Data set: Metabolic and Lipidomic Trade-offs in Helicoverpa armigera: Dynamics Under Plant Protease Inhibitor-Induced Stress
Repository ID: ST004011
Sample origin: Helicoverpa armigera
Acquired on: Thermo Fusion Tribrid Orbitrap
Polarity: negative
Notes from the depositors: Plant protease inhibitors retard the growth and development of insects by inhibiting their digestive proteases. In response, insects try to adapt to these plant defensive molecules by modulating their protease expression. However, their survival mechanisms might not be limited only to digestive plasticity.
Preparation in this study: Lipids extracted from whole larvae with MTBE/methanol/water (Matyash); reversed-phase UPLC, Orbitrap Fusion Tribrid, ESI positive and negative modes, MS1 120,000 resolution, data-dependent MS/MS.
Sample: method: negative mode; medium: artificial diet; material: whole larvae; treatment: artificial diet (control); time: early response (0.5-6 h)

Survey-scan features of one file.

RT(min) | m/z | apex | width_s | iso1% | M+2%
0.68 | 280.9087 | 4.1e4 | 9 | - | -
0.68 | 338.0884 | 4.0e4 | 11 | - | -
0.68 | 277.1561 | 4.0e4 | 11 | - | -
0.68 | 329.2200 | 3.7e4 | 9 | - | -
0.68 | 460.1828 | 3.2e4 | 7 | - | -
0.68 | 525.3078 | 3.2e4 | 11 | - | -
0.68 | 445.0999 | 2.9e4 | 11 | - | -
0.68 | 356.1227 | 2.7e4 | 13 | - | -
0.68 | 511.0482 | 2.4e4 | 7 | - | -
0.68 | 335.0990 | 2.3e4 | 7 | - | -
0.68 | 312.1091 | 2.3e4 | 9 | - | -
0.68 | 455.2772 | 2.0e4 | 14 | - | -
0.68 | 338.1728 | 1.9e4 | 7 | - | -
0.68 | 289.1294 | 1.8e4 | 13 | - | -
0.68 | 435.1682 | 1.6e4 | 9 | - | -
0.68 | 435.1878 | 1.6e4 | 9 | - | -
0.68 | 458.1679 | 1.4e4 | 7 | - | -
0.71 | 436.1255 | 8.6e4 | 9 | - | -
0.71 | 375.1313 | 8.5e4 | 13 | 26 | -
0.71 | 431.1562 | 7.6e4 | 9 | - | -
0.71 | 236.1155 | 6.0e4 | 9 | - | -
0.71 | 318.0614 | 6.0e4 | 9 | - | -
0.71 | 409.2001 | 5.6e4 | 11 | - | -
0.71 | 550.2167 | 5.4e4 | 9 | - | -
0.71 | 261.1346 | 4.7e4 | 13 | - | -
0.71 | 409.1722 | 4.4e4 | 11 | - | -
0.71 | 284.1144 | 4.4e4 | 9 | - | -
0.71 | 320.0772 | 4.2e4 | 7 | - | -
0.71 | 417.1408 | 3.3e4 | 7 | - | -
0.71 | 308.1732 | 3.2e4 | 11 | - | -
0.71 | 502.1949 | 2.7e4 | 11 | - | -
0.71 | 258.1827 | 2.6e4 | 11 | - | -
0.71 | 233.0669 | 2.5e4 | 7 | - | -
0.71 | 472.1830 | 2.5e4 | 7 | - | -
0.71 | 375.1661 | 2.4e4 | 11 | - | -
0.71 | 482.2876 | 2.1e4 | 18 | - | -
0.71 | 373.1147 | 2.1e4 | 9 | - | -
0.71 | 467.1679 | 2.1e4 | 7 | - | -
0.71 | 520.1833 | 2.0e4 | 9 | - | -
0.71 | 459.3086 | 2.0e4 | 13 | - | -
0.71 | 514.3256 | 1.8e4 | 7 | - | -
0.71 | 359.0757 | 1.7e4 | 11 | - | -
0.71 | 427.1742 | 1.5e4 | 9 | - | -
0.71 | 352.1267 | 1.3e4 | 7 | - | -
0.71 | 363.1661 | 1.2e4 | 7 | - | -
0.71 | 387.0945 | 1.2e4 | 9 | - | -
0.74 | 234.0999 | 8.7e4 | 11 | - | -
0.74 | 457.2926 | 7.1e4 | 14 | 22 | -
0.74 | 574.3470 | 6.6e4 | 7 | - | -
0.74 | 295.1402 | 6.3e4 | 11 | - | -
0.74 | 341.0517 | 6.1e4 | 7 | - | -
0.74 | 419.1203 | 5.8e4 | 16 | - | -
0.74 | 445.1145 | 5.8e4 | 9 | - | -
0.74 | 339.1663 | 4.4e4 | 11 | - | -
0.74 | 401.1106 | 3.7e4 | 13 | - | -
0.74 | 416.2659 | 3.4e4 | 11 | - | -
0.74 | 289.1659 | 3.4e4 | 11 | - | -
0.74 | 463.2555 | 3.1e4 | 16 | - | -
0.74 | 317.1971 | 3.1e4 | 13 | - | -
0.74 | 548.2010 | 3.0e4 | 7 | - | -
0.74 | 284.0780 | 2.9e4 | 7 | - | -
0.74 | 437.2033 | 2.7e4 | 9 | - | -
0.74 | 367.1973 | 2.6e4 | 11 | - | -
0.74 | 486.1993 | 2.6e4 | 7 | - | -
0.74 | 273.1347 | 2.5e4 | 16 | - | -
0.74 | 302.0860 | 2.2e4 | 11 | - | -
0.74 | 461.2397 | 2.2e4 | 16 | - | -
0.74 | 351.1670 | 2.2e4 | 13 | - | -
0.74 | 365.1812 | 2.1e4 | 11 | - | -
0.74 | 317.1607 | 2.1e4 | 11 | - | -
0.74 | 281.0281 | 2.0e4 | 7 | - | -
0.74 | 489.2707 | 2.0e4 | 14 | - | -
0.74 | 421.1875 | 1.8e4 | 9 | - | -
0.74 | 509.1309 | 1.8e4 | 7 | - | -
0.74 | 471.2231 | 1.7e4 | 7 | - | -
0.74 | 381.1777 | 1.6e4 | 7 | - | -
0.74 | 469.2674 | 1.4e4 | 7 | - | -
0.74 | 465.2710 | 1.4e4 | 18 | - | -
0.74 | 398.1092 | 1.4e4 | 16 | - | -
0.74 | 417.2135 | 1.4e4 | 9 | - | -
0.74 | 413.2659 | 1.3e4 | 13 | - | -
0.74 | 419.2292 | 1.2e4 | 14 | - | -
0.77 | 434.1365 | 8.5e4 | 7 | 30 | -
0.77 | 491.2868 | 7.9e4 | 11 | 21 | -
0.77 | 298.0938 | 5.8e4 | 9 | - | -
0.77 | 275.1866 | 5.7e4 | 13 | - | -
0.77 | 464.2771 | 5.4e4 | 9 | - | -
0.77 | 317.0668 | 5.2e4 | 11 | - | -
0.77 | 332.0776 | 4.7e4 | 9 | - | -
0.77 | 448.2378 | 3.9e4 | 9 | 32 | -
0.77 | 436.1519 | 3.9e4 | 7 | - | -
0.77 | 365.0338 | 2.8e4 | 11 | - | -
0.77 | 388.1254 | 2.8e4 | 9 | - | -
0.77 | 419.1928 | 2.7e4 | 11 | - | -
0.77 | 265.9526 | 2.7e4 | 7 | - | -
0.77 | 303.1446 | 2.5e4 | 9 | - | -
0.77 | 432.2429 | 2.4e4 | 9 | - | -
0.77 | 361.2226 | 2.4e4 | 13 | - | -
0.77 | 301.0850 | 2.3e4 | 9 | - | -
0.77 | 443.2288 | 2.3e4 | 22 | - | -
